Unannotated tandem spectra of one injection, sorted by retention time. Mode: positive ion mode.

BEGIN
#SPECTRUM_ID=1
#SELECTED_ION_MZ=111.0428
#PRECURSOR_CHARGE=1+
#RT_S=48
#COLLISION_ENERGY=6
111.0428 (1.00)
108.0788 (0.16)
109.0763 (0.08)
109.0487 (0.04)
108.0659 (0.02)
109.0967 (0.02)
107.0835 (0.02)
108.0425 (0.01)
107.0671 (0.01)
100.1115 (0.01)
104.0279 (0.01)
106.0697 (0.01)
END

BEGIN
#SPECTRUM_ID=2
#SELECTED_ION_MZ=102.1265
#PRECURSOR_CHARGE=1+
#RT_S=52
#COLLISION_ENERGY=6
102.1264 (1.00)
100.0817 (0.02)
100.1089 (0.01)
END

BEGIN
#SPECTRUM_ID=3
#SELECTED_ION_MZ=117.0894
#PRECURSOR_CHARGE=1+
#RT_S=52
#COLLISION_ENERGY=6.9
114.0897 (1.00)
115.0911 (0.10)
112.0742 (0.07)
107.0594 (0.06)
112.1107 (0.04)
115.1214 (0.03)
113.0048 (0.03)
115.0533 (0.02)
114.0515 (0.01)
110.0956 (0.01)
108.0769 (0.01)
END

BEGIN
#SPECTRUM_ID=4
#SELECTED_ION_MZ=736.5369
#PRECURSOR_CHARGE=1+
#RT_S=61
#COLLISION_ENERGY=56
439.1982 (1.00)
383.1367 (0.74)
495.2618 (0.62)
327.0747 (0.35)
440.2012 (0.26)
102.0901 (0.23)
496.2629 (0.20)
384.1422 (0.15)
123.1146 (0.13)
195.0622 (0.10)
133.0837 (0.09)
283.2593 (0.08)
216.1203 (0.06)
174.0890 (0.06)
109.0993 (0.06)
118.0843 (0.06)
340.3166 (0.05)
685.4260 (0.05)
285.1761 (0.05)
727.4524 (0.05)
251.0451 (0.05)
202.1051 (0.05)
END

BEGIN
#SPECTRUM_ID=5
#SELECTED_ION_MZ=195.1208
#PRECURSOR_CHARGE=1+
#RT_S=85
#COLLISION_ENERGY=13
102.0904 (1.00)
146.1156 (0.09)
123.1152 (0.06)
103.0930 (0.05)
159.0460 (0.02)
150.1105 (0.01)
136.0370 (0.01)
108.0437 (0.01)
END

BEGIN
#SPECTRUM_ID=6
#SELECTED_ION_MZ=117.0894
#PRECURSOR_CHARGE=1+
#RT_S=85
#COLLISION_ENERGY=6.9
114.0896 (1.00)
115.0521 (0.13)
115.0942 (0.10)
104.0604 (0.07)
112.0735 (0.07)
102.0443 (0.05)
110.0595 (0.05)
115.1226 (0.05)
106.0268 (0.04)
105.0654 (0.03)
103.0538 (0.03)
111.0406 (0.02)
109.0749 (0.02)
107.0835 (0.02)
101.1041 (0.02)
112.1133 (0.01)
END

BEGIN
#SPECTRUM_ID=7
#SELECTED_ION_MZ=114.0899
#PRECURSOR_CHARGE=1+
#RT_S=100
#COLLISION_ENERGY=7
114.0899 (1.00)
111.0427 (0.84)
112.0740 (0.31)
112.1099 (0.09)
111.0916 (0.07)
111.0785 (0.06)
112.0462 (0.06)
103.0535 (0.02)
107.0622 (0.02)
110.0572 (0.01)
107.0845 (0.01)
100.1120 (0.01)
109.0749 (0.01)
100.0730 (0.01)
END

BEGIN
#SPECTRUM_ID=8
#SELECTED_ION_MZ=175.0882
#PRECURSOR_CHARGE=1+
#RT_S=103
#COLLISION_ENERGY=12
112.0743 (1.00)
158.0615 (0.97)
171.1472 (0.61)
172.1500 (0.12)
159.0639 (0.11)
175.0875 (0.11)
129.1007 (0.08)
113.0779 (0.06)
114.0895 (0.06)
170.0611 (0.06)
126.1245 (0.05)
160.0587 (0.04)
173.0745 (0.03)
135.0081 (0.03)
124.0746 (0.02)
100.0746 (0.02)
139.0840 (0.02)
173.1702 (0.02)
116.0143 (0.02)
143.0610 (0.02)
123.0947 (0.02)
171.1212 (0.01)
END

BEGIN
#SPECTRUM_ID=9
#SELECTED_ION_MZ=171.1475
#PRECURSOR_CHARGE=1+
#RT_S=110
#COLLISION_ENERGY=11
158.0612 (1.00)
112.0745 (0.99)
171.1473 (0.69)
159.0649 (0.08)
129.1002 (0.07)
113.0765 (0.07)
114.0897 (0.06)
120.0777 (0.03)
121.0637 (0.03)
159.0463 (0.02)
156.1122 (0.02)
126.1228 (0.02)
160.0570 (0.02)
143.1490 (0.01)
156.1336 (0.01)
156.0627 (0.01)
101.1042 (0.01)
168.1003 (0.01)
111.0424 (0.01)
125.1051 (0.01)
END

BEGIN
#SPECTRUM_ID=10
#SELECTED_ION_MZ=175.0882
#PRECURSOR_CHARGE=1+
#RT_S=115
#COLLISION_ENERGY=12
158.0613 (1.00)
112.0744 (0.51)
171.1468 (0.33)
175.0883 (0.16)
160.0578 (0.09)
159.0634 (0.08)
172.1503 (0.06)
129.1006 (0.05)
113.0780 (0.05)
172.1653 (0.03)
114.0890 (0.03)
116.0132 (0.02)
142.0830 (0.02)
155.1580 (0.01)
172.0875 (0.01)
170.0741 (0.01)
END

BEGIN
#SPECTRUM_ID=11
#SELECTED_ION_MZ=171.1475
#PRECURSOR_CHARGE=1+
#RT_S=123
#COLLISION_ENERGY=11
158.0618 (1.00)
112.0745 (0.22)
171.1476 (0.16)
159.0647 (0.07)
129.1001 (0.03)
160.0579 (0.02)
168.0974 (0.02)
116.0139 (0.02)
113.0764 (0.01)
130.1046 (0.01)
END

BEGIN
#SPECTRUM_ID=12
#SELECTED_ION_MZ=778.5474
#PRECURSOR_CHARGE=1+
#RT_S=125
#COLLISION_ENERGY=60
184.0714 (1.00)
124.9983 (0.17)
185.0747 (0.06)
104.1054 (0.03)
146.9796 (0.02)
166.0601 (0.02)
END

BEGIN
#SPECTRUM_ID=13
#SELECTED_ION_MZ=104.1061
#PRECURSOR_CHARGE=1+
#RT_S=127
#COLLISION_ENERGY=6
104.1063 (1.00)
102.1263 (0.01)
END

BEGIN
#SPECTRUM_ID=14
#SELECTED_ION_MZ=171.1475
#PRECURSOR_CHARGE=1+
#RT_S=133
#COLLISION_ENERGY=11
158.0615 (1.00)
171.1479 (0.15)
112.0744 (0.14)
159.0648 (0.08)
160.0574 (0.04)
129.1006 (0.04)
111.0427 (0.04)
152.0678 (0.02)
162.0875 (0.02)
134.0591 (0.02)
111.0776 (0.01)
113.0776 (0.01)
134.0947 (0.01)
116.0130 (0.01)
167.1067 (0.01)
159.0435 (0.01)
125.1046 (0.01)
110.0946 (0.01)
169.1403 (0.01)
156.0636 (0.01)
112.0451 (0.01)
END

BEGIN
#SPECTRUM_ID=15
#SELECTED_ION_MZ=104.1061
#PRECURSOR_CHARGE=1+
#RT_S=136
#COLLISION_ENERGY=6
104.1063 (1.00)
102.1259 (0.01)
END

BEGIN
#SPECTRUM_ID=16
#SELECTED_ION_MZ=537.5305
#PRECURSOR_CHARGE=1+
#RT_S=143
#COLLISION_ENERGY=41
282.2758 (1.00)
184.0714 (0.46)
104.1055 (0.27)
283.2787 (0.18)
133.0843 (0.14)
102.0904 (0.13)
281.2919 (0.09)
124.9986 (0.07)
283.2600 (0.07)
311.2910 (0.06)
256.2602 (0.05)
185.0727 (0.04)
123.1149 (0.04)
143.0792 (0.04)
340.3163 (0.04)
146.9797 (0.03)
266.1027 (0.03)
221.0193 (0.03)
105.1094 (0.03)
105.0684 (0.03)
107.0839 (0.02)
326.9609 (0.02)
END

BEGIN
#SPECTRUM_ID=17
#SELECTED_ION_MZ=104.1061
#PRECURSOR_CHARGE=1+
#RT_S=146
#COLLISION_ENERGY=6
104.1062 (1.00)
104.1609 (0.05)
END

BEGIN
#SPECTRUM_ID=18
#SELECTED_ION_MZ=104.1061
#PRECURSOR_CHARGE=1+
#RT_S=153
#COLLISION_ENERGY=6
104.1060 (1.00)
102.1268 (0.01)
END

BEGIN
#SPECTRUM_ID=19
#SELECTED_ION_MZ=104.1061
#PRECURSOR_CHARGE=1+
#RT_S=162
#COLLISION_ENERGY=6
104.1059 (1.00)
102.1261 (0.03)
END

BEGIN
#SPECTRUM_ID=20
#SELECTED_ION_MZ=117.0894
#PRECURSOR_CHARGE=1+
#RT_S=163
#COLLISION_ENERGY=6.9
114.0649 (1.00)
114.0890 (0.11)
115.0671 (0.07)
115.1210 (0.03)
107.0727 (0.03)
112.0753 (0.03)
108.0769 (0.02)
101.1081 (0.02)
100.0744 (0.01)
END

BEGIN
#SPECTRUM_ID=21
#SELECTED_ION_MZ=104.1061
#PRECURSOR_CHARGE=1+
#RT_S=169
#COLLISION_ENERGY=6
104.1062 (1.00)
102.1259 (0.04)
END

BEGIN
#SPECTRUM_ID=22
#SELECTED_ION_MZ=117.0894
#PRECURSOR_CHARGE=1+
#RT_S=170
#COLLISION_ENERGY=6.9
114.0650 (1.00)
115.0678 (0.06)
END

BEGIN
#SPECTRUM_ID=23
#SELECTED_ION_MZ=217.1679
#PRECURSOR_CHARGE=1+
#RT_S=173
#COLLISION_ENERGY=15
114.0648 (1.00)
217.1680 (0.10)
115.0678 (0.05)
160.1100 (0.03)
END

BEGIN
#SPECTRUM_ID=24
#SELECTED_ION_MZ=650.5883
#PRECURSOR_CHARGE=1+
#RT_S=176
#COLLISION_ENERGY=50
114.0646 (1.00)
282.2761 (0.20)
136.0460 (0.06)
115.0674 (0.05)
104.1055 (0.05)
116.1052 (0.04)
281.2913 (0.03)
283.2777 (0.03)
133.0848 (0.02)
142.9376 (0.02)
283.2596 (0.02)
184.0694 (0.01)
124.9991 (0.01)
106.9467 (0.01)
149.0954 (0.01)
273.0059 (0.01)
299.3047 (0.01)
105.0683 (0.01)
310.3061 (0.01)
439.1942 (0.01)
END

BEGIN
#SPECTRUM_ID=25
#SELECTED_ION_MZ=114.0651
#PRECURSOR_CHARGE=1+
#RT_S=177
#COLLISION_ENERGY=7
114.0649 (1.00)
114.1056 (0.04)
114.1223 (0.03)
END

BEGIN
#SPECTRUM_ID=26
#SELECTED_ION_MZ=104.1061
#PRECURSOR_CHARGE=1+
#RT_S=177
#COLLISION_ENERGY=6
104.1063 (1.00)
102.1266 (0.06)
END

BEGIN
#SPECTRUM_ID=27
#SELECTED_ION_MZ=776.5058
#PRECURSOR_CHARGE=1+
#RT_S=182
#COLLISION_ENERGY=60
184.0715 (1.00)
124.9983 (0.14)
114.0645 (0.08)
185.0748 (0.05)
146.9796 (0.03)
104.1054 (0.02)
166.0597 (0.01)
END

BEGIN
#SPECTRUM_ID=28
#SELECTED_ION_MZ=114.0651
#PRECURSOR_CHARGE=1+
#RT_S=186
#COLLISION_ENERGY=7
114.0649 (1.00)
114.1052 (0.04)
114.1225 (0.03)
END

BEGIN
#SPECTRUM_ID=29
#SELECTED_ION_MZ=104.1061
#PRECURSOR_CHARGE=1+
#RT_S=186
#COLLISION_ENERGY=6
104.1063 (1.00)
102.1263 (0.07)
END

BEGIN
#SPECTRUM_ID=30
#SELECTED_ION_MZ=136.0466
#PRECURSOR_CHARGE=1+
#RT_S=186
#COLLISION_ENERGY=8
136.0476 (1.00)
133.0730 (0.29)
134.0929 (0.26)
134.0716 (0.16)
126.1261 (0.13)
121.0978 (0.13)
103.9533 (0.10)
109.0640 (0.09)
120.0767 (0.07)
106.0301 (0.06)
116.1036 (0.06)
132.1018 (0.05)
133.0965 (0.05)
109.0858 (0.05)
119.0301 (0.04)
125.0691 (0.04)
126.9534 (0.04)
127.0869 (0.04)
112.0704 (0.03)
114.0627 (0.02)
100.0841 (0.02)
132.0811 (0.02)
END

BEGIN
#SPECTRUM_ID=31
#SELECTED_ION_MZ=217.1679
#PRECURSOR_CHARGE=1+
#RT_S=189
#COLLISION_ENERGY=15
114.0649 (1.00)
115.0677 (0.04)
217.1675 (0.04)
END

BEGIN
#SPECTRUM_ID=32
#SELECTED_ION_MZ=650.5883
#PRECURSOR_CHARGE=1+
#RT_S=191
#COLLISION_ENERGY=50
114.0646 (1.00)
136.0460 (0.26)
282.2768 (0.16)
142.9364 (0.05)
115.0685 (0.05)
283.2776 (0.04)
116.1057 (0.04)
357.1447 (0.03)
104.1060 (0.03)
164.9182 (0.03)
133.0840 (0.02)
146.9797 (0.02)
371.1585 (0.02)
235.0589 (0.02)
198.8576 (0.02)
145.0495 (0.02)
202.1051 (0.02)
439.1978 (0.02)
123.1159 (0.01)
112.8940 (0.01)
101.0586 (0.01)
358.1450 (0.01)
END

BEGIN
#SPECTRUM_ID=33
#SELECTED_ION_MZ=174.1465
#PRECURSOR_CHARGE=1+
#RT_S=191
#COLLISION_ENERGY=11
114.0647 (1.00)
174.1460 (0.07)
115.0677 (0.04)
136.0465 (0.03)
158.0614 (0.01)
END

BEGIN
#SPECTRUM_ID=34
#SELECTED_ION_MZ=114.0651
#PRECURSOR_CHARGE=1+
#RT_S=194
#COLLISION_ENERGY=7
114.0648 (1.00)
114.1049 (0.04)
114.1225 (0.03)
END

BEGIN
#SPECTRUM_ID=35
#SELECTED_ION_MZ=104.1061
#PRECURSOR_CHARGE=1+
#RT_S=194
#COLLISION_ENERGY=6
104.1062 (1.00)
102.1264 (0.09)
END

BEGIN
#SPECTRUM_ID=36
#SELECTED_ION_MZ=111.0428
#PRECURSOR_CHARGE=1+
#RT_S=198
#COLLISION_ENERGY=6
111.0421 (1.00)
108.0790 (0.17)
109.0754 (0.09)
109.0520 (0.02)
109.0983 (0.02)
END

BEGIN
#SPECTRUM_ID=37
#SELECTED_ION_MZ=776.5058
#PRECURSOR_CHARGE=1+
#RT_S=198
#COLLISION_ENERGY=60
184.0713 (1.00)
114.0646 (0.39)
124.9983 (0.19)
185.0749 (0.05)
146.9803 (0.03)
104.1058 (0.03)
166.0607 (0.03)
115.0673 (0.02)
136.0470 (0.02)
164.9182 (0.02)
116.1054 (0.01)
371.1594 (0.01)
109.0984 (0.01)
END

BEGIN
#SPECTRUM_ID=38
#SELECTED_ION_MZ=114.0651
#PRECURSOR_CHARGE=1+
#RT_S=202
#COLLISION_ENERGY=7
114.0649 (1.00)
114.1049 (0.03)
114.1229 (0.03)
END

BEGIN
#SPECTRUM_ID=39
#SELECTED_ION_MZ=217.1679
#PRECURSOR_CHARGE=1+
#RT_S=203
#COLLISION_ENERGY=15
114.0648 (1.00)
217.1674 (0.07)
115.0680 (0.03)
160.1104 (0.02)
END

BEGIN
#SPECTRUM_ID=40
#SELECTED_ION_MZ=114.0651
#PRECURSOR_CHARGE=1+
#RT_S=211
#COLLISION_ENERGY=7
114.0650 (1.00)
111.0437 (0.03)
100.0736 (0.01)
102.0904 (0.01)
END

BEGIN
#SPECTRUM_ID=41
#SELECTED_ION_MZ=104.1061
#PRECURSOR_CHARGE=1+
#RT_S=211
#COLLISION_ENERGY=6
104.1059 (1.00)
102.1265 (0.17)
END

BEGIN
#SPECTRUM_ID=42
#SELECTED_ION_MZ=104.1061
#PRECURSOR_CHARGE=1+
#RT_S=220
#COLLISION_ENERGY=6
104.1062 (1.00)
102.1269 (0.13)
END

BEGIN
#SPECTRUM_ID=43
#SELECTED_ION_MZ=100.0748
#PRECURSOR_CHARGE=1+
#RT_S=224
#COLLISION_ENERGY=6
100.0746 (1.00)
100.1111 (0.50)
100.0206 (0.03)
END

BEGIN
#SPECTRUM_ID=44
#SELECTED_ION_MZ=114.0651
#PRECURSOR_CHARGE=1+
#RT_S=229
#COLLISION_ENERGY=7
114.0649 (1.00)
111.0431 (0.07)
100.0742 (0.05)
112.0487 (0.03)
112.1099 (0.02)
112.0731 (0.02)
END

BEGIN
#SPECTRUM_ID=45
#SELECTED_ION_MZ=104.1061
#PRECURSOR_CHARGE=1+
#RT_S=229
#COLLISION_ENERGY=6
104.1062 (1.00)
102.1265 (0.29)
END

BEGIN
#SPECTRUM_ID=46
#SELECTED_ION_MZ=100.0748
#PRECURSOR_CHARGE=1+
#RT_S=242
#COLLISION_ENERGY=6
100.0748 (1.00)
100.1110 (0.40)
100.0221 (0.03)
END

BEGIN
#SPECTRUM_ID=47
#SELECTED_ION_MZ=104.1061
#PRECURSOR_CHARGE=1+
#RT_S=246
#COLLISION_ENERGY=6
104.1059 (1.00)
102.1266 (0.50)
END

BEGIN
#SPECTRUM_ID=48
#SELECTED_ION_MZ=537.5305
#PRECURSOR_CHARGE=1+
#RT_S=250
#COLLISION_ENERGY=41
184.0715 (1.00)
104.1058 (0.65)
282.2759 (0.55)
124.9988 (0.22)
283.2795 (0.11)
166.0610 (0.06)
114.0642 (0.06)
281.2921 (0.05)
185.0739 (0.05)
105.1088 (0.05)
146.9802 (0.04)
102.0888 (0.04)
311.2911 (0.03)
116.1059 (0.02)
141.0992 (0.02)
133.0844 (0.02)
256.2603 (0.02)
109.0993 (0.02)
221.0196 (0.02)
281.0471 (0.02)
119.0833 (0.01)
121.0987 (0.01)
END

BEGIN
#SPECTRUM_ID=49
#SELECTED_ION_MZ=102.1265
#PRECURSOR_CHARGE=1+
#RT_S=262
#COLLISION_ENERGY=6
102.1265 (1.00)
100.0746 (0.05)
100.1094 (0.03)
END

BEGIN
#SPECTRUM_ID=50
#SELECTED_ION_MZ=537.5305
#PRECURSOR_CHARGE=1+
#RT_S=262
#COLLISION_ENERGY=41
184.0716 (1.00)
104.1060 (0.65)
282.2763 (0.23)
124.9986 (0.22)
185.0749 (0.06)
166.0607 (0.05)
283.2787 (0.04)
105.1089 (0.04)
146.9793 (0.02)
281.2924 (0.02)
341.3016 (0.02)
114.0640 (0.01)
311.2955 (0.01)
143.0778 (0.01)
102.0901 (0.01)
186.0756 (0.01)
END

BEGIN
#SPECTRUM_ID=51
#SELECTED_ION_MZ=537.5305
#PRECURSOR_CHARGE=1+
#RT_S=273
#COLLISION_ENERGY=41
184.0718 (1.00)
104.1060 (0.54)
124.9984 (0.17)
185.0746 (0.06)
282.2768 (0.06)
166.0607 (0.04)
105.1088 (0.03)
146.9799 (0.02)
283.2800 (0.01)
END

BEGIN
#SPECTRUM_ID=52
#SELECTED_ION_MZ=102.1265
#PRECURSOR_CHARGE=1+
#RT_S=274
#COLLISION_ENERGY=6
102.1266 (1.00)
100.1105 (0.06)
100.0798 (0.01)
END

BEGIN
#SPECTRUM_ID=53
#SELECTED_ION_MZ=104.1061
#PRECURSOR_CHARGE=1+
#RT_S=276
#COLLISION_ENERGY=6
104.1059 (1.00)
102.1262 (0.34)
END

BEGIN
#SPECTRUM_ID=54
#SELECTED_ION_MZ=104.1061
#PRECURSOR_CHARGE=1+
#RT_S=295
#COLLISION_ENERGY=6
104.1055 (1.00)
102.1261 (0.08)
END

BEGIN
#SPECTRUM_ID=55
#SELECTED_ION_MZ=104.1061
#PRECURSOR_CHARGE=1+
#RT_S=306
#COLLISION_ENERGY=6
104.1058 (1.00)
102.1266 (0.28)
END

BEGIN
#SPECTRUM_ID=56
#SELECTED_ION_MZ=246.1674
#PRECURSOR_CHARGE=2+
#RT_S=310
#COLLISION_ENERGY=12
246.1668 (1.00)
255.2260 (0.86)
242.2817 (0.83)
241.1456 (0.56)
130.1325 (0.47)
252.1589 (0.45)
240.1765 (0.36)
188.0682 (0.34)
113.1060 (0.30)
242.1935 (0.28)
187.0950 (0.25)
124.0851 (0.24)
256.1531 (0.21)
243.2250 (0.20)
257.2432 (0.19)
243.2840 (0.17)
256.2261 (0.17)
257.1983 (0.17)
114.1264 (0.16)
254.1949 (0.15)
239.1245 (0.14)
141.1014 (0.13)
END

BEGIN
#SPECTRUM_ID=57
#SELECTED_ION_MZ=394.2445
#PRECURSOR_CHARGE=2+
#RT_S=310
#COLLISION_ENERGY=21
130.1324 (1.00)
394.2438 (0.84)
113.1058 (0.43)
143.0783 (0.23)
391.1943 (0.23)
238.1082 (0.22)
115.0850 (0.19)
397.2985 (0.18)
385.2992 (0.17)
399.3136 (0.15)
405.2141 (0.14)
141.1007 (0.14)
140.1165 (0.12)
281.1487 (0.12)
406.2415 (0.12)
398.2237 (0.10)
396.2418 (0.10)
382.2455 (0.10)
111.0894 (0.09)
158.1256 (0.08)
266.1025 (0.08)
384.2583 (0.08)
END

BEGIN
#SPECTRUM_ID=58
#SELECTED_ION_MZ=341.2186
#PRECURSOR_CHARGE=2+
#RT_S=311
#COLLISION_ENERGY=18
341.2185 (1.00)
130.1326 (0.98)
350.1699 (0.96)
238.1076 (0.72)
334.1769 (0.54)
113.1058 (0.44)
336.1549 (0.34)
104.1174 (0.32)
265.1176 (0.28)
332.1592 (0.23)
115.0849 (0.22)
322.3430 (0.21)
346.1753 (0.18)
351.2018 (0.18)
351.1703 (0.17)
354.2544 (0.17)
343.2213 (0.16)
333.1775 (0.15)
266.1034 (0.15)
324.1902 (0.13)
143.0789 (0.13)
333.1613 (0.13)
END

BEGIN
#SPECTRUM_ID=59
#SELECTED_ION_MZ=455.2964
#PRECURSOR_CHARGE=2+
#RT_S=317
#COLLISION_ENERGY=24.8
465.2796 (1.00)
130.1320 (0.99)
113.1056 (0.83)
450.2100 (0.61)
449.2840 (0.60)
238.1073 (0.55)
448.2535 (0.52)
281.1503 (0.51)
455.2948 (0.51)
115.0851 (0.44)
463.3014 (0.41)
143.0801 (0.32)
437.2863 (0.29)
266.1021 (0.28)
324.1904 (0.26)
451.3014 (0.24)
201.1695 (0.24)
158.1265 (0.23)
254.1631 (0.22)
156.1472 (0.20)
466.2805 (0.19)
127.0848 (0.18)
END

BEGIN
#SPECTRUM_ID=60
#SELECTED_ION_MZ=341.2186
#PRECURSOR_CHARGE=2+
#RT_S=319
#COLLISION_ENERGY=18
130.1323 (1.00)
341.2177 (0.94)
350.1702 (0.71)
238.1080 (0.70)
336.1553 (0.39)
113.1061 (0.38)
115.0851 (0.33)
334.1763 (0.31)
351.1735 (0.19)
354.2550 (0.17)
265.1171 (0.17)
332.1593 (0.16)
104.1169 (0.15)
346.1757 (0.14)
351.2001 (0.14)
141.1003 (0.13)
202.0871 (0.13)
114.1081 (0.11)
281.1486 (0.11)
143.0794 (0.11)
129.1007 (0.10)
348.1893 (0.09)
END

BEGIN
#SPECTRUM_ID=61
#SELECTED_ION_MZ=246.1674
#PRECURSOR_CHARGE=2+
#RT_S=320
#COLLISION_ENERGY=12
242.2815 (1.00)
255.2260 (0.83)
240.1767 (0.57)
241.1464 (0.51)
252.1606 (0.48)
130.1321 (0.43)
113.1059 (0.36)
246.1668 (0.34)
243.2255 (0.28)
124.0862 (0.28)
243.2843 (0.26)
115.0848 (0.24)
242.1960 (0.24)
257.2416 (0.23)
142.1585 (0.23)
152.1162 (0.22)
114.1261 (0.21)
256.2301 (0.17)
242.1257 (0.17)
187.0964 (0.17)
254.1924 (0.15)
114.1027 (0.14)
END

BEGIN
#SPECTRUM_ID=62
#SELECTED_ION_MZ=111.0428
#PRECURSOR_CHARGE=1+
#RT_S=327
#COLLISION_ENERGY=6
111.0429 (1.00)
109.0739 (0.05)
108.0793 (0.03)
103.9534 (0.01)
109.0380 (0.01)
END

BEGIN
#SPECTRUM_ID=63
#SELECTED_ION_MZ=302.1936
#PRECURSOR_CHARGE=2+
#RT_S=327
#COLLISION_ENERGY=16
102.0902 (1.00)
302.1939 (0.90)
304.2089 (0.53)
123.1151 (0.40)
130.1324 (0.38)
113.1059 (0.34)
115.0852 (0.33)
311.2125 (0.27)
286.2674 (0.26)
314.2632 (0.20)
308.1606 (0.19)
307.1650 (0.17)
298.2673 (0.17)
295.2197 (0.15)
304.2849 (0.15)
111.0897 (0.13)
297.2349 (0.13)
299.2165 (0.13)
156.1480 (0.11)
305.2124 (0.11)
300.3366 (0.10)
145.0487 (0.10)
END

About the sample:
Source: Homo sapiens
Mass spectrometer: Agilent 6550 QTOF
Method: HILIC positive mode
Material: follicular fluid
This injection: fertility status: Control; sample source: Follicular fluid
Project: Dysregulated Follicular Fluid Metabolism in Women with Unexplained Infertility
